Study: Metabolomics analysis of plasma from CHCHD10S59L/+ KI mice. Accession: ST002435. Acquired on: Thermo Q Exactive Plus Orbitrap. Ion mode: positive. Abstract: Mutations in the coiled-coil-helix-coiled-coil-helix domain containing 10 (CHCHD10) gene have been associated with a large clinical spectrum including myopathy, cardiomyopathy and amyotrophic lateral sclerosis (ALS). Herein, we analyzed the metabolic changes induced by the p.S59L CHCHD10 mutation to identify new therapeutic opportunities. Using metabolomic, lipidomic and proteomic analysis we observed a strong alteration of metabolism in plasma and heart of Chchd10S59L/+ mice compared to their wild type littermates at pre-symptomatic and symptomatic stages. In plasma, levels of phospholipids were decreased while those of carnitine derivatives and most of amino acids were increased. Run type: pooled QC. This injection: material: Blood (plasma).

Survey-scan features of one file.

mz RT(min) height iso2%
148.133 9.20 1.2e6 -
511.176 9.20 9.5e5 -
594.451 9.20 4.7e5 -
247.141 9.20 1.1e6 -
580.362 9.23 2.4e6 -
550.388 9.23 2.1e6 -
606.451 9.23 1.4e6 -
694.431 9.23 5.7e5 -
680.416 9.23 5.4e5 -
618.340 9.23 5.9e5 -
84.082 9.23 4.2e5 -
203.103 9.23 4.1e5 -
508.377 9.24 6.9e5 -
551.391 9.24 6.7e5 -
296.259 9.24 4.2e5 -
538.388 9.24 1.5e6 -
539.391 9.26 4.6e5 -
144.102 9.27 2.6e6 -
61.041 9.28 5.5e5 -
204.044 9.28 4.3e5 -
175.072 9.29 1.5e6 -
84.045 9.30 2.6e6 -
580.435 9.30 2.5e6 7
102.056 9.30 1.9e6 -
344.230 9.30 1.5e6 15
624.425 9.30 7.8e5 7
748.478 9.30 6.0e5 -
192.025 9.30 4.3e5 -
61.041 9.30 5.2e5 -
86.061 9.31 6.3e5 -
311.124 9.32 7.0e5 -
434.302 9.33 9.7e5 -
166.087 9.33 7.6e5 -
566.323 9.33 6.7e5 -
548.373 9.33 8.6e5 -
76.040 9.33 6.0e5 -
582.297 9.34 8.8e5 -
70.066 9.34 7.4e5 -
506.362 9.34 6.5e5 15
173.021 9.34 5.6e5 -
168.066 9.35 1.2e6 -
114.092 9.35 5.0e5 -
330.203 9.35 4.5e5 -
98.985 9.36 1.5e6 -
125.000 9.36 8.6e5 -
296.259 9.36 4.1e5 -
147.085 9.36 4.0e5 -
398.139 9.37 8.1e5 -
632.394 9.37 6.4e5 10
61.041 9.37 5.7e5 -
566.419 9.37 5.5e5 -
578.419 9.38 2.2e6 -
76.040 9.38 2.1e6 -
608.393 9.38 1.6e6 9
666.399 9.38 1.1e6 -
86.061 9.39 6.0e5 -
548.361 9.39 4.0e5 -
652.384 9.39 1.6e6 9
619.382 9.39 4.3e5 -
152.071 9.41 6.8e5 -
638.276 9.41 2.0e6 10
618.378 9.41 1.0e6 -
72.082 9.41 8.0e5 -
667.403 9.41 4.2e5 -
542.325 9.42 1.8e6 -
85.029 9.43 1.2e6 -
86.061 9.43 6.2e5 -
144.102 9.44 1.1e6 -
524.363 9.44 2.0e6 -
247.129 9.45 1.1e6 -
58.066 9.45 8.5e5 -
246.109 9.45 7.1e5 -
114.092 9.45 5.6e5 -
480.346 9.45 2.3e6 -
106.087 9.45 1.8e6 -
574.386 9.46 5.6e5 -
226.105 9.47 7.4e5 -
122.097 9.47 2.5e6 -
554.410 9.47 7.6e5 -
102.092 9.48 7.2e5 -
61.041 9.48 6.6e5 -
70.066 9.48 6.3e5 -
720.447 9.48 1.1e6 -
590.360 9.48 4.8e5 -
83.061 9.49 2.1e6 -
132.102 9.49 2.0e6 -
282.280 9.49 5.0e5 -
215.085 9.49 4.0e5 -
144.102 9.49 2.9e6 -
58.066 9.49 2.3e6 -
131.090 9.49 7.8e5 -
112.076 9.49 7.3e5 -
596.393 9.49 7.0e5 -
60.082 9.49 6.7e5 -
58.065 9.49 4.0e5 -
308.092 9.49 1.6e6 -
570.357 9.49 1.2e6 -
59.074 9.49 1.1e6 -
497.160 9.49 1.0e6 -
87.056 9.49 8.4e5 -
102.092 9.49 8.0e5 -
316.187 9.49 5.7e5 -
86.061 9.50 7.9e5 -
74.097 9.50 7.2e5 -
114.092 9.50 6.9e5 -
120.102 9.50 5.3e5 -
100.112 9.50 4.9e5 -
330.074 9.50 4.3e5 -
433.128 9.51 4.2e5 -
122.097 9.51 2.4e6 -
176.129 9.52 1.6e6 -
102.092 9.52 6.8e5 -
502.330 9.52 4.9e5 -
116.035 9.52 4.8e5 -
128.071 9.52 1.7e6 -
204.044 9.52 5.0e5 -
177.025 9.53 6.2e5 -
572.372 9.53 1.7e6 -
203.114 9.53 1.6e6 -
652.384 9.53 6.1e5 -
723.458 9.53 5.7e5 -
588.344 9.54 7.1e5 -
144.066 9.55 1.5e6 -
508.341 9.55 7.8e5 -
606.297 9.55 2.4e6 9
576.344 9.55 4.4e5 -
106.087 9.56 1.8e6 -
590.323 9.56 2.3e6 9
83.061 9.56 1.8e6 -
122.097 9.57 1.9e6 -
125.000 9.58 1.4e6 -
478.330 9.58 1.1e6 -
98.985 9.58 1.1e6 -
147.085 9.58 5.5e5 -
566.456 9.59 4.5e5 -
669.458 9.59 4.0e5 -
699.411 9.59 3.1e6 10
110.028 9.59 1.1e6 -
61.041 9.59 5.7e5 -
83.061 9.60 2.0e6 -
132.037 9.60 4.1e5 -
217.130 9.60 7.7e5 -
231.062 9.61 1.3e6 -
104.108 9.61 1.3e6 -
571.360 9.61 1.0e6 -
624.388 9.61 4.1e5 -
567.326 9.61 4.6e5 -
276.145 9.61 4.0e5 -
285.129 9.63 6.2e5 -
61.041 9.63 6.2e5 -
154.059 9.64 2.3e6 -
582.298 9.64 1.7e6 -
170.033 9.64 1.6e6 -
566.323 9.64 1.4e6 -
136.048 9.64 1.3e6 -
536.373 9.64 1.1e6 -
83.061 9.65 1.9e6 -
524.065 9.65 4.4e5 -
666.427 9.65 1.8e6 -
506.362 9.65 1.3e6 -
339.210 9.65 7.9e5 -
610.876 9.65 4.5e5 -
218.063 9.65 4.3e5 -
506.346 9.65 4.2e5 -
612.316 9.65 4.1e5 -
601.894 9.66 6.5e5 -
125.000 9.66 1.1e6 -
808.484 9.66 5.9e5 -
200.052 9.67 5.5e5 -
797.039 9.67 1.4e6 -
600.891 9.67 1.3e6 -
862.576 9.67 1.0e6 -
98.985 9.67 7.7e5 -
61.041 9.67 6.6e5 -
807.024 9.67 5.5e5 -
524.046 9.67 4.5e5 -
141.066 9.68 1.3e6 -
524.689 9.68 8.6e5 -
303.193 9.68 7.6e5 -
611.880 9.68 6.3e5 -
592.347 9.68 2.8e6 21
545.842 9.68 8.6e5 -
105.111 9.68 6.3e5 -
123.041 9.68 5.5e5 -
627.473 9.68 5.5e5 -
653.427 9.69 1.5e6 -
796.534 9.69 9.8e5 -
546.846 9.69 9.7e5 -
808.531 9.69 5.1e5 -
861.567 9.69 4.4e5 -
265.016 9.69 6.1e5 -
110.009 9.70 2.0e6 -
128.020 9.70 1.8e6 15
568.362 9.70 1.4e6 -
599.884 9.70 4.8e5 -
534.346 9.70 2.3e6 -
169.046 9.70 1.4e6 -
654.430 9.70 4.5e5 -
590.332 9.72 2.3e6 -
482.326 9.72 1.1e6 -
